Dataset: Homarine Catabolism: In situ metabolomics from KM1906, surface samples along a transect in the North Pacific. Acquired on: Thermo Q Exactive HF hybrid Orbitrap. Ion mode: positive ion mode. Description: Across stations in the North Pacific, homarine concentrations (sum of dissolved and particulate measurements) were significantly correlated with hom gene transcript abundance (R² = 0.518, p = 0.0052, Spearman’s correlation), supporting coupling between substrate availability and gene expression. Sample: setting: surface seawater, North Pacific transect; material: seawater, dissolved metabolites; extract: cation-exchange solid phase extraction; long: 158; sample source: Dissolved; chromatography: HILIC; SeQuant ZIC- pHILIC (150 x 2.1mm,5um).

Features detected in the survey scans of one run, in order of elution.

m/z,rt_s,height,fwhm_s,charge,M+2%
159.031,337,2.4e4,7,-,-
147.960,337,2.0e4,7,-,-
288.290,338,3.9e4,42,-,-
96.077,338,2.9e4,21,-,-
198.128,338,2.4e4,49,-,-
289.249,338,2.4e4,35,-,-
428.276,338,2.2e4,8,-,-
127.051,339,3.4e4,33,-,-
273.254,339,2.5e4,9,-,-
138.066,339,2.4e4,8,-,-
182.109,339,3.4e4,35,-,-
181.015,339,1.9e4,9,-,-
150.027,340,3.1e4,34,-,-
340.268,341,7.7e4,215,-,-
143.081,341,6.3e4,30,-,-
119.061,341,6.0e4,19,-,-
360.181,341,3.0e4,8,-,-
141.984,341,2.4e4,5,-,-
97.992,341,2.3e4,8,-,-
235.081,341,2.2e4,8,-,-
208.935,341,2.1e4,7,-,-
203.045,342,5.3e4,40,-,-
200.134,343,4.5e4,28,-,-
131.163,343,4.3e4,39,-,-
195.123,343,3.6e4,18,-,-
101.080,343,1.8e4,9,-,-
225.066,344,2.1e4,5,-,-
141.162,345,3.9e4,9,-,-
84.058,345,3.1e4,17,-,-
312.230,345,2.8e4,15,-,-
357.099,345,2.6e4,21,-,-
388.212,345,2.5e4,45,-,-
101.060,345,2.3e4,12,-,-
214.984,345,2.0e4,8,-,-
144.084,346,7.4e4,35,-,-
230.045,346,2.9e4,35,-,-
78.035,347,2.5e4,13,-,-
183.150,348,2.9e4,11,-,-
137.108,348,2.3e4,42,-,-
398.375,349,2.1e4,24,-,-
288.254,349,1.9e4,14,-,-
126.055,350,2.7e4,13,-,-
97.065,350,1.8e4,18,-,-
183.161,351,2.7e4,19,-,-
475.298,352,2.4e4,27,-,-
314.147,352,2.2e4,9,-,-
155.118,352,2.1e4,30,-,-
478.866,352,2.0e4,20,-,-
213.094,352,1.6e4,21,-,-
334.311,353,1.6e4,15,-,-
340.349,353,1.6e4,14,-,-
198.128,355,2.2e4,73,-,-
354.994,355,2.1e4,16,-,-
98.061,355,2.0e4,29,-,-
680.481,355,2.0e4,8,-,-
264.160,355,2.0e4,10,-,-
113.060,355,1.8e4,10,-,-
251.985,355,1.7e4,8,-,-
199.049,355,1.6e4,13,-,-
273.254,356,2.2e4,75,-,-
438.380,356,2.1e4,35,-,-
318.301,356,1.8e4,35,-,-
230.085,356,1.6e4,7,-,-
195.028,357,5.7e4,28,-,-
399.892,357,1.8e4,18,-,-
217.061,358,1.8e4,4,-,-
141.114,359,8.1e4,8,-,-
96.056,359,6.8e4,12,-,-
85.052,359,3.9e4,11,-,-
107.061,359,3.8e4,10,-,-
106.066,359,2.8e4,11,-,-
98.091,359,2.7e4,9,-,-
198.149,359,2.1e4,17,-,-
208.170,359,2.0e4,60,-,-
297.042,359,1.8e4,6,-,-
122.060,359,1.8e4,11,-,-
416.374,359,1.8e4,11,-,-
278.203,359,1.5e4,6,-,-
120.056,360,4.8e4,14,-,-
69.046,360,4.5e4,19,-,-
108.045,360,3.7e4,14,-,-
84.056,360,2.6e4,14,-,-
186.186,360,2.3e4,49,-,-
181.123,360,2.2e4,90,-,-
70.041,360,2.1e4,12,-,-
136.076,360,1.9e4,12,-,-
209.013,360,1.8e4,64,-,-
239.129,360,1.7e4,6,-,-
166.975,360,1.6e4,13,-,-
394.353,360,1.5e4,12,-,-
153.077,360,1.5e4,15,-,-
359.205,360,1.5e4,28,-,-
135.097,360,4.7e4,7,-,-
129.103,360,2.3e4,56,-,-
114.067,360,2.3e4,38,-,-
120.081,360,2.0e4,26,-,-
493.328,360,1.7e4,9,-,-
105.070,360,1.7e4,8,-,-
141.984,360,1.5e4,9,-,-
128.131,361,6.5e4,20,-,-
126.128,361,2.1e4,42,-,-
142.004,361,2.0e4,19,-,-
137.057,361,1.9e4,13,-,-
246.243,361,1.7e4,22,-,-
104.037,361,1.5e4,36,-,-
304.249,361,1.5e4,11,-,-
97.051,362,2.2e4,28,-,-
278.212,362,1.7e4,32,-,-
117.111,363,2.1e4,60,-,-
200.129,363,1.5e4,13,-,-
322.911,363,1.5e4,10,-,-
126.055,364,5.5e4,14,-,-
166.087,364,1.9e4,37,-,-
115.076,364,1.5e4,31,-,-
102.067,365,2.6e4,27,-,-
157.097,365,1.8e4,39,-,-
709.516,365,1.7e4,69,-,-
159.065,365,1.5e4,11,-,-
164.054,366,2.8e4,37,-,-
355.935,366,1.6e4,13,-,-
65.027,366,1.6e4,16,-,-
132.121,367,1.6e4,6,-,-
356.280,367,1.5e4,19,-,-
101.080,368,2.2e4,43,-,-
127.125,368,2.0e4,27,-,-
134.097,368,1.5e4,22,-,-
243.207,369,1.7e4,38,-,-
137.054,369,1.5e4,15,-,-
133.106,370,2.1e4,80,-,-
493.328,370,1.8e4,43,-,-
334.311,370,1.5e4,33,-,-
224.071,370,1.5e4,7,-,-
126.055,371,6.4e4,7,-,-
175.140,371,2.3e4,26,-,-
88.022,371,1.6e4,71,-,-
147.081,373,2.5e4,29,-,-
77.039,373,2.1e4,20,-,-
416.374,373,1.5e4,37,-,-
164.046,373,2.4e4,33,-,-
358.234,373,1.8e4,56,-,-
136.062,373,1.6e4,24,-,-
189.149,374,1.6e4,7,-,-
173.130,375,2.3e4,23,-,-
251.985,375,1.8e4,41,-,-
199.144,375,1.6e4,7,-,-
126.055,376,6.2e4,4,-,-
425.267,377,1.7e4,53,-,-
460.270,377,1.6e4,20,-,-
216.160,377,1.5e4,24,-,-
371.327,378,1.8e4,48,-,-
133.064,378,1.7e4,31,-,-
521.359,378,1.6e4,23,-,-
78.956,378,1.6e4,15,-,-
360.181,379,2.3e4,71,-,-
113.079,379,1.6e4,8,-,-
156.102,380,2.1e4,54,-,-
182.118,380,2.0e4,48,-,-
169.123,380,1.8e4,46,-,-
170.118,381,1.7e4,32,-,-
180.952,381,1.7e4,32,-,-
140.959,382,4.3e4,33,-,-
88.096,382,1.5e4,20,-,-
97.065,383,2.6e4,48,-,-
174.113,383,1.7e4,20,-,-
141.114,384,7.5e4,30,-,-
89.060,385,2.2e4,15,-,-
151.112,385,1.7e4,36,-,-
267.961,385,1.7e4,48,-,-
200.128,385,1.7e4,20,-,-
352.048,385,1.5e4,21,-,-
261.144,386,1.8e4,19,-,-
315.301,387,4.6e4,192,-,-
419.993,387,1.6e4,9,-,-
276.157,387,1.6e4,47,-,-
189.149,387,1.6e4,12,-,-
314.147,387,2.3e4,66,-,-
269.959,387,2.0e4,34,-,-
227.201,388,1.7e4,49,-,-
225.033,389,2.3e4,26,-,-
82.066,389,1.7e4,59,-,-
246.243,389,1.6e4,33,-,-
141.984,390,1.5e4,22,-,-
306.181,390,1.5e4,20,-,-
188.948,390,1.5e4,30,-,-
211.108,391,4.1e4,38,-,-
200.968,391,2.1e4,47,-,-
288.113,391,1.9e4,55,-,-
101.060,391,1.6e4,35,-,-
144.081,393,1.6e4,10,-,-
78.956,393,1.6e4,41,-,-
181.015,393,1.6e4,20,-,-
126.075,394,2.2e4,69,-,-
336.326,395,7.7e4,9,-,-
230.248,395,6.0e4,256,-,-
240.143,395,5.9e4,143,-,-
148.040,395,2.7e4,60,-,-
318.301,395,2.0e4,14,-,-
302.306,395,1.8e4,23,-,-
438.380,395,1.6e4,28,-,-
261.121,397,6.1e4,121,-,-
